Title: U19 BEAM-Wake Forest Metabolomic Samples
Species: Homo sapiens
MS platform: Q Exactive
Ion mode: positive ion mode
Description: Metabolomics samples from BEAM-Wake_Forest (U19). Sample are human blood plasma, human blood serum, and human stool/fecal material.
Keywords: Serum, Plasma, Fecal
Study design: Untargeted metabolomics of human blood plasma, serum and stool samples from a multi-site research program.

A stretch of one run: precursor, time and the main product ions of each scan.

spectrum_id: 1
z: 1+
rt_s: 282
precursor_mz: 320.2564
MZ: [320.2558,109.1014,64.9777,99.0441,93.0701,81.0701,97.0649,310.3859,89.0597]
intensity: [100,11,8,6,6,6,5,5,5]

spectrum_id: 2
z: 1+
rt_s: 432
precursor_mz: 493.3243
MZ: [493.3246,103.9846,269.1493,268.1409,91.8883,171.0391,213.0764,99.0443,330.2506,202.1161,358.7292,239.7932,150.8294,81.0702,191.1801,118.9924,103.9168,104.9767,273.7746,69.0701,54.9503,50.9559]
intensity: [100,19,16,15,12,12,11,10,9,9,9,9,9,8,8,8,8,8,8,8,6,6]

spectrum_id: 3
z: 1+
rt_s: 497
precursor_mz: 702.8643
MZ: [226.9516,158.9642,90.9767,362.9265,294.9388,227.9550]
intensity: [100,61,51,11,4,3]

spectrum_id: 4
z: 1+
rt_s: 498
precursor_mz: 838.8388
MZ: [226.9516,158.9642,90.9767,362.9265,91.8887,430.9138,294.9394,227.9552]
intensity: [100,55,43,15,6,6,4,3]

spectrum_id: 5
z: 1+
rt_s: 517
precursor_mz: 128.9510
MZ: [87.0041,113.9639,77.9990,86.0065,96.0093,111.9685,77.0013]
intensity: [100,53,27,7,6,4,2]
